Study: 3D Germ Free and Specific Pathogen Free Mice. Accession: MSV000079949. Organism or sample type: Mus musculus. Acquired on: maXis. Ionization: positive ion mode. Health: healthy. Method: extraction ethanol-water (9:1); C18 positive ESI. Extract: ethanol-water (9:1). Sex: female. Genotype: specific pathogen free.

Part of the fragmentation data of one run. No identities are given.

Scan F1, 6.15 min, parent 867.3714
strong (>30%): 453.1664 454.1655
medium (5-30%): 133.1074 187.1478 220.1240 268.2615 279.1993 303.2380 309.1650 354.2296 370.1093 394.3528 427.7354 437.1939 438.2046 451.8024 454.2563 455.1733 455.2270 456.1637 486.2275 510.7508 580.8290 598.5439 618.0856 621.0593 628.1335 730.6870

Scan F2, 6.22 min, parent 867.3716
strong (>30%): 453.1671
medium (5-30%): 437.1953 454.1718 455.1711
weak (<5%): 123.0869 166.0001 183.1502 217.8824 262.9132 288.8943 416.2124 417.2268 444.3085 449.7301 452.2756 453.2435 462.1236 500.1637 503.2537 557.2068 640.1219 654.0678 707.4470 744.4313 748.8254 753.8218 863.1505 864.2020

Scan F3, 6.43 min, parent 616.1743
strong (>30%): 557.1620 616.1775
medium (5-30%): 111.1164 133.0844 211.0590 237.1142 248.9195 255.8700 264.7308 273.1540 301.0678 323.9185 338.1053 339.0636 343.1350 358.1496 362.9356 363.0681 364.9682 383.1631 396.8829 419.2025 431.3027 435.1588 559.4281 574.1885 599.1710 609.1873

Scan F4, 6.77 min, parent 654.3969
strong (>30%): 184.0753 616.1774 617.1821
medium (5-30%): 86.1019 111.0515 125.0034 183.8610 183.9365 185.0749 222.8900 225.0735 229.1475 302.0103 313.2714 367.2809 389.2298 391.2482 416.2082 475.3483 487.2491 496.3351 497.2382 508.2424 557.2348 568.4634 615.1856 618.3834 619.3739

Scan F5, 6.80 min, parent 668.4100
strong (>30%): 184.0764
medium (5-30%): 104.1099 125.0551 158.0583 170.9016 182.0488 185.0785 186.0778 197.1293 254.2510 292.2044 295.2227 313.2690 313.3029 329.2133 339.2833 355.2739 357.1559 375.0394 380.3202 391.2381 413.1439 533.8268 582.8280 615.1754 632.4025 633.3796 665.4260

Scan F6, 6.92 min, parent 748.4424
strong (>30%): 184.0741
medium (5-30%): 104.1170 116.8866 152.0859 155.0689 167.0699 234.1912 267.0583 311.3149 314.2856 363.2504 386.6852 395.1903 396.3213 447.9406 460.2541 493.0719 507.3649 540.2120 543.2378 563.3945 593.1824 629.3799 648.3159 683.8137 696.4352 712.4225 732.4777

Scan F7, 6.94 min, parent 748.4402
strong (>30%): 184.0763
medium (5-30%): 102.0745 104.1129 116.9983 118.9456 137.1415 151.0433 155.0762 183.9743 209.1230 240.1666 273.1837 308.3035 342.1086 390.6862 397.2159 407.1699 412.1790 463.1540 468.2329 487.3501 493.1334 496.3611 573.0843 593.8551 614.1678 699.3019 744.4313

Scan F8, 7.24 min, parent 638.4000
strong (>30%): 184.0765
medium (5-30%): 86.0981 125.0006 180.9829 183.0854 184.1116 185.0749 199.0904 207.0954 208.0720 227.2016 271.0913 293.0442 294.2091 309.2345 313.2722 317.2108 343.2249 351.2424 365.1350 367.2328 370.1930 408.3174 453.3157 481.1687 498.6528 569.6294 591.3188

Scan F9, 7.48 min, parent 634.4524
strong (>30%): 184.0754
medium (5-30%): 53.9358 86.1019 98.9914 124.0856 125.0018 131.0718 133.0904 177.1151 185.0758 221.1513 247.2083 265.1643 273.1112 291.2301 292.2723 292.3097 301.1372 347.1899 350.1704 353.1974 354.3489 357.2510 380.2346 436.1752 437.0932 491.3303 632.4005

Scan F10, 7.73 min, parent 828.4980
strong (>30%): 184.0747
medium (5-30%): 99.0923 119.0930 157.0204 159.1221 165.0052 180.1389 186.0858 262.9162 269.0986 306.1732 313.2800 315.1880 316.1981 323.2569 345.2185 502.2593 537.4933 560.2369 595.2408 630.4017 643.3492 650.5895 653.4879 670.4880 731.4548 795.4968 826.4801

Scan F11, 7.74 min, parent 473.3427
strong (>30%): 473.3414
medium (5-30%): 118.0872 127.1218 149.0635 158.9715 163.0118 164.9208 173.1304 184.0764 193.0478 201.1543 205.1006 228.0652 253.0761 272.1362 273.2161 319.1810 321.0018 361.2292 379.2390 389.2096 394.1350 416.1265 426.2353 427.2948 436.2703 471.3127 471.4248

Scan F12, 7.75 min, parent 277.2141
strong (>30%): 121.0334 149.0262 191.0870
medium (5-30%): 91.0037 93.0381 105.0728 109.1056 111.0869 117.0733 118.9259 122.0327 126.9739 133.1071 142.0755 148.0484 149.0513 180.0960 181.1566 183.1122 189.0612 190.0773 191.7739 204.0799 205.0964 206.1096 218.0845 219.1190 220.0616

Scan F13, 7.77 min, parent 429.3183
strong (>30%): 429.3167
medium (5-30%): 97.1098 98.9261 109.1160 125.0083 132.1007 136.0495 145.0742 147.0898 164.1177 184.0791 185.0811 189.0941 190.9656 191.1854 217.0818 228.0413 253.1616 286.8702 307.2556 324.3260 325.3245 328.0995 337.2722 347.2971 371.1611 384.3332 427.2538

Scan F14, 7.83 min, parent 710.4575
strong (>30%): 184.0754
medium (5-30%): 105.1069 135.0868 171.0575 185.0824 217.1523 269.1117 269.1411 286.0966 290.8909 292.1025 311.2563 341.2658 343.2223 389.3434 395.2254 424.3297 449.3716 519.3534 539.0615 548.4013 569.3740 570.3665 572.4037 627.2068 654.4233 661.4327 707.4856

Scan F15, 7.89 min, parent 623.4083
strong (>30%): 184.0763
medium (5-30%): 86.1030 125.0048 185.0810 347.2505
weak (<5%): 80.0555 104.1129 123.0075 142.9561 160.8696 186.0838 228.0026 249.2741 277.0974 291.2257 297.2434 319.2206 347.2226 348.2614 349.2359 352.8727 413.3704 440.3369 451.1392 461.3248 463.3422 481.3555 483.3606

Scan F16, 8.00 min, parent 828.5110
strong (>30%): 184.0746
medium (5-30%): 147.1166 281.1357 308.1837 310.9396 313.2683 316.1948 340.2875 342.3109 348.2577 361.2715 381.9193 390.2778 396.2182 425.2231 437.2391 460.3094 501.9258 507.3289 569.2364 577.4039 614.3551 636.4837 653.4834 654.5815 670.4578 687.5038 772.5034

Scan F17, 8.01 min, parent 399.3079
strong (>30%): 399.3080
medium (5-30%): 93.0728 109.0727 125.0642 133.1052 139.1227 140.0268 143.0894 153.1295 159.0797 180.1898 184.0769 187.1533 191.0347 193.1588 198.0627 219.1107 242.1269 249.9338 255.1364 268.0956 274.2329 290.1831 297.2999 337.3021 341.2087 359.3813 384.1876

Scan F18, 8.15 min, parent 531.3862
strong (>30%): 531.3857
medium (5-30%): 121.0739 133.1026 139.0802 149.0344 164.9337 184.0819 185.1001 230.0479 247.2100 256.0988 261.1592 267.1261 285.1458 291.0874 299.0637 304.2561 307.2313 368.2297 381.1927 383.1473 406.2274 421.1905 435.3700 484.2957 494.2944 523.2017 529.4082

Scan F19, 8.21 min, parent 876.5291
strong (>30%): 184.0762
medium (5-30%): 64.9460 116.0860 144.0726 184.1114 199.0817 289.0591 290.1382 303.9888 315.8477 339.2973 347.2523 395.3274 444.0645 474.3553 494.3866 580.3580 639.4918 677.4587 689.4756 713.4802 816.4521 845.7112 854.5759 856.5326 872.5571 873.5323 874.5773

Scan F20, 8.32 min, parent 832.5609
strong (>30%): 184.0763
medium (5-30%): 113.0630 128.0627 157.0703 164.9440 185.0798 188.0352 193.0978 215.1768 231.0623 240.0277 241.1533 281.1890 315.2764 317.1711 339.2898 342.3108 404.7508 432.2446 451.3544 653.4711 691.4861 776.5305 780.4962 796.5156 829.5353 830.5488 832.5650

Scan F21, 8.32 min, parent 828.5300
strong (>30%): 184.0770
medium (5-30%): 56.0106 97.0688 139.1132 153.1195 185.0846 201.1010 209.0798 216.1401 226.1305 228.1586 253.1050 258.8197 259.0020 279.2690 341.3028 361.1996 373.1863 389.1750 431.1419 479.3700 526.4399 633.4503 669.4810 741.4133 775.4285 810.5341 828.5380

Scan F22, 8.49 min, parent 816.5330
strong (>30%): 184.0755
medium (5-30%): 105.1254 142.9491 147.0468 184.1052 185.0795 207.0872 222.1341 278.1244 310.3127 344.2816 350.2008 354.2672 357.2141 367.2851 369.2458 395.3208 403.2829 408.2419 443.1323 464.2374 467.7173 481.3659 639.4932 639.5264 759.4106 799.4984 812.5008

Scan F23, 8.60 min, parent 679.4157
strong (>30%): 679.4164
medium (5-30%): 184.0751 323.1855 352.2566 434.1890
weak (<5%): 80.9829 125.0062 150.1456 182.1051 184.1063 185.0731 211.0359 220.1739 224.0220 263.2032 268.1277 283.1656 292.1874 305.2383 327.2433 349.2320 372.1654 378.8524 407.2539 481.3477 495.4053 505.3079 506.3752

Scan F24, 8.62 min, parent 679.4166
strong (>30%): 679.4162
medium (5-30%): 184.0744
weak (<5%): 125.0150 162.9942 164.9260 179.1052 185.0763 192.1817 268.1243 269.1344 309.7136 315.1631 323.1842 324.1864 350.2760 364.2165 365.3326 372.1920 386.9073 401.2268 407.1815 433.1837 457.2134 484.8208 487.9334 528.3018 586.6635 676.4280

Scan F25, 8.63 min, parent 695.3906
strong (>30%): 695.3909
medium (5-30%): 89.0706 138.0694 164.9285 172.0103 178.0931 184.0758 213.0387 221.0743 223.0975 231.2222 249.1107 260.1740 293.2109 299.0602 313.1267 319.2522 333.2904 334.2418 335.1946 352.2676 369.2756 383.1901 385.2339 386.2469 387.2007 389.3058 395.2765

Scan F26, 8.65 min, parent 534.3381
strong (>30%): 307.1150 534.3386
medium (5-30%): 161.1369 164.9270 171.2084 184.0686 233.8169 247.2477 279.1925 280.3029 280.8490 286.2749 305.2071 325.2113 327.2039 361.1693 362.2089 363.1725 363.2966 364.1784 369.2720 420.2326 424.2068 437.2097 441.2215 478.2881 489.2651 497.2719

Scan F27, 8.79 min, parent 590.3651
strong (>30%): 530.3454 590.3673
medium (5-30%): 99.0488 111.0494 161.0940 164.9261 176.1567 180.9054 197.8080 207.1373 208.0721 216.0991 223.0986 234.1535 259.1588 262.1434 263.0484 263.1968 264.1651 271.1209 280.1537 293.1396 371.1844 392.1805 418.2233 423.2739 531.3312 531.3681

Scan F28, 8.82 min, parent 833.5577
strong (>30%): 184.0749
medium (5-30%): 125.0075 141.0814 147.1213 173.0966 185.0766 260.1966 268.3037 287.2039 315.1908 324.3265 341.3047 389.2494 422.2588 425.3253 439.3488 464.3041 478.3275 479.3319 496.3340 504.3333 577.4227 690.4880 781.5404 829.5460 830.5491 831.5588 833.5612

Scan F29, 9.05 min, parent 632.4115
strong (>30%): 632.4153
medium (5-30%): 139.1507 162.9080 184.0794 203.1215 206.1213 207.0612 249.1854 296.1320 329.1593 339.2870 350.1632 364.2778 365.2190 369.2530 370.2736 375.2859 402.2579 506.3328 520.2904 521.3001 533.3723 572.3881 573.3923 576.3828 592.3107 611.5988 630.3621

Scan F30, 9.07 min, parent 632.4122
strong (>30%): 632.4105
medium (5-30%): 140.0808 164.9288 189.0916 242.2907 301.2095 321.2439 323.2465 327.0890 333.1130 335.2242 335.2970 349.3380 351.1534 366.1390 375.2244 404.2511 409.2624 443.2031 460.2621 497.2782 520.2908 553.8008 572.3906 587.4203 629.3989 629.4580 630.3958

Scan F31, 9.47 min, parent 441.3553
strong (>30%): 441.3526
medium (5-30%): 97.1079 125.0973 135.0059 135.0845 136.1261 141.1272 143.0963 153.0579 195.0999 202.0520 203.0647 212.9605 235.0343 235.1318 310.3227 328.1933 335.1766 336.2875 359.3732 375.3396 384.2611 397.2789 413.3054 423.3760 438.5031 439.2694 439.3236

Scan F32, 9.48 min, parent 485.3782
strong (>30%): 485.3813
medium (5-30%): 121.1014 137.1088 138.0975 141.0965 147.0610 164.9286 179.1398 187.0089 194.0825 215.1358 217.0790 221.1867 233.1426 237.1417 243.8524 295.1441 314.1055 353.2086 385.1968 391.2008 411.2349 419.3487 425.2227 482.3687 482.5477 483.2990 483.3384

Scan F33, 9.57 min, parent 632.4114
strong (>30%): 262.1454 630.3950 632.4117
medium (5-30%): 124.0521 166.1021 177.1020 181.0949 207.1408 232.9236 246.1730 249.1103 260.1276 263.1494 266.1374 293.1930 294.7372 295.1913 308.1567 320.1864 351.1077 460.2599 490.4385 493.5602 521.2865 523.2644 572.3843 573.9824 576.3698

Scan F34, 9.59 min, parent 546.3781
strong (>30%): 183.0648 546.3732
medium (5-30%): 119.0886 167.0687 178.0931 179.0767 185.0818 191.0728 220.1178 237.0743 249.1170 255.0851 282.2898 311.2197 332.2171 350.2596 367.2958 371.0847 376.1825 377.1805 432.2500 434.2508 435.2498 488.2979 543.3842 543.4219 544.3582 544.4175

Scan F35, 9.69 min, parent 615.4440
strong (>30%): 615.4426
medium (5-30%): 102.0716 133.0869 135.0963 207.1254 242.8513 266.9480 275.1126 299.0746 307.1449 308.1909 331.1860 344.1637 382.1761 383.2766 393.2171 396.2977 399.2830 401.2675 404.7513 475.1582 482.2823 494.3618 568.4139 573.4752 612.8292 613.3654 613.5601

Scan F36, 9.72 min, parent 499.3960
strong (>30%): 499.3976
medium (5-30%): 80.0626 98.9559 104.0641 110.0796 123.0461 123.0868 137.0623 137.1019 138.1092 164.9210 168.1170 174.0839 191.1773 195.0972 201.0558 215.0775 228.0204 230.0902 235.2446 241.1069 273.1178 286.2580 391.3503 429.2122 450.3455 457.2726 496.3315

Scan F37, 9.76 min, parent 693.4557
strong (>30%): 505.3542 693.4548
medium (5-30%): 115.0777 140.0785 211.0975 222.1104 229.0424 236.1329 273.1904 329.2472 356.0690 363.2921 371.1504 377.3261 385.1762 405.3311 437.2256 438.2083 456.1862 464.3229 490.3282 582.4256 607.2026 621.3716 630.4026 645.3937 690.5136 691.5002

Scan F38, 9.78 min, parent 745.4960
strong (>30%): 184.0731 663.4968 685.4763 687.5023 745.4960
medium (5-30%): 95.0874 105.0744 117.0951 123.0451 146.0216 186.1213 212.1174 233.9630 332.7939 349.2415 379.2242 406.3241 408.1935 421.2278 447.2255 465.2385 477.3963 603.5293 628.4924 665.5052 666.4953 686.4749 743.5875

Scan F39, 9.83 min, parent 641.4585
strong (>30%): 262.1463 280.1556 298.1631 477.3154
medium (5-30%): 130.0250 189.1369 192.1434 207.1364 216.1383 233.1143 235.1360 271.1833 278.1365 297.1524 312.1080 319.0751 335.2053 360.2182 410.2858 414.2642 478.3186 478.3871 532.2849 584.3876 585.4041 586.4019 587.4156 639.2446

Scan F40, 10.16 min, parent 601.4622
strong (>30%): 601.4662
medium (5-30%): 87.0505 111.0954 121.0707 133.1026 138.9091 144.1133 184.9973 186.0613 192.0328 196.0950 203.1014 205.1092 214.0757 255.1454 271.0977 303.8539 315.0995 322.2461 342.1964 372.1689 393.2516 410.1872 451.2905 471.1186 541.2277 565.4619 599.4750

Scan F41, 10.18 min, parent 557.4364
strong (>30%): 557.4344
medium (5-30%): 115.0838 163.0092 166.1304 181.0442 183.1821 190.1340 222.8806 251.0940 261.0722 312.2617 317.0961 340.9654 356.2706 369.1835 391.3054 427.2864 429.1703 467.9223 468.7697
weak (<5%): 128.9345 138.0739 179.1422 231.1252 274.0939 357.4008 522.0469 554.3469

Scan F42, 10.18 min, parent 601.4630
strong (>30%): 601.4625
medium (5-30%): 133.0933 139.1106 193.1582 229.0779 237.1475 271.1205 279.0791 297.1517 306.1275 306.2006 307.2624 316.1057 321.1335 331.1560 341.1783 363.2001 367.7222 389.3232 417.0311 428.0016 465.2301 466.8135 473.4467 499.6603 558.4732 598.3479 599.4536

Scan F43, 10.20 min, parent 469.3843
strong (>30%): 469.3856
medium (5-30%): 97.0727 118.8957 158.9693 165.1304 167.1057
weak (<5%): 88.0102 162.9055 184.9813 198.0961 203.1300 224.1024 237.2275 245.0459 267.1263 285.1695 297.9135 305.1030 311.2726 315.2622 343.2235 367.2351 385.0527 401.2511 405.3705 411.0900 444.1451 466.5536

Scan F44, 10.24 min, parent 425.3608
strong (>30%): 425.3593
medium (5-30%): 109.1083 124.0573 145.1060 170.0976 249.2122 255.1021 256.0014 281.2099 286.1313 301.1621 305.6807 307.2431 311.3017 313.2231 324.3289 338.1322 423.2591
weak (<5%): 125.0934 168.1485 200.2091 233.1951 236.1641 255.1370 273.1649 337.3176 382.4062 423.3164

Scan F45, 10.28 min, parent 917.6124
strong (>30%): 415.1734 471.2392 527.2978 581.2347 637.2996 675.3501 731.4135
medium (5-30%): 259.1756 267.1219 293.1908 385.1776 472.2430 473.2532 526.8551 528.2961 563.2242 582.2486 583.3569 584.3625 584.4417 619.2898 638.2984 693.3602 694.3625 746.8629 749.4283 750.4297 843.5316

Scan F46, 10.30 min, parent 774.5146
strong (>30%): 184.0753 774.5113
medium (5-30%): 166.1258 222.0867 277.1323 279.1796 291.2237 295.1134 332.1526 334.1636 335.1708 338.1424 352.9179 379.2593 390.2310 392.2165 415.2320 425.3505 461.3210 469.3611 505.3388 528.3400 539.4639 553.6376 712.4688 714.4936 752.4097 772.5026

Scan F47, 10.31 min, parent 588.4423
strong (>30%): 169.0886 193.0495 211.0605 213.0782 214.0775 479.2590
medium (5-30%): 50.9752 135.0293 139.0547 149.0620 166.1027 167.0744 177.0915 185.0804 195.0683 196.0343 196.0690 203.0849 223.2079 229.0682 253.1243 294.1245 337.1927 338.2338 419.2338 531.3645 538.3657 585.7647

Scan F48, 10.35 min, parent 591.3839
strong (>30%): 479.2605 533.3838 591.3811
medium (5-30%): 195.0692 211.0608 213.0771 214.9636 237.9533 241.1622 263.1641 286.3047 305.1685 324.2294 327.3400 375.3315 391.2790 405.1821 419.2404 420.2440 421.2473 426.2024 479.3256 481.2669 531.3682 547.4792 564.6583 588.4295 589.4143

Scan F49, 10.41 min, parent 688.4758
strong (>30%): 688.4734
medium (5-30%): 216.1405 251.0904 308.1518 516.3288 576.3462 628.4606 629.4606 685.4333 686.4516
weak (<5%): 117.0972 181.0890 183.9797 190.9046 216.0992 234.1497 262.1447 269.1018 287.1064 306.1357 309.1543 335.2024 416.9671 444.2834 505.2356 517.3645 575.3409 630.4639

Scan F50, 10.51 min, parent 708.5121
strong (>30%): 495.2627 496.2606 551.3275 552.3331 607.3936 608.3993 663.4531 664.4515 706.4776
medium (5-30%): 107.0580 162.9994 188.0379 214.0934 218.1612 242.8448 259.0948 275.0892 290.1422 308.1506 348.9219 440.2393 495.3473 496.2991 535.3252 569.6251 644.2726 662.2116 665.4581

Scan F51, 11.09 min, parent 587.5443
strong (>30%): 587.5480
medium (5-30%): 123.0228 123.0845 139.0474 140.0712 184.8918 185.8987 215.1852 217.1492 219.0985 242.2856 260.1707 271.1566 273.1438 277.2162 287.1194 293.1597 309.1575 315.2076 317.1671 319.1810 323.1995 347.0007 371.1649 381.1925 387.1418 506.3658 585.4739
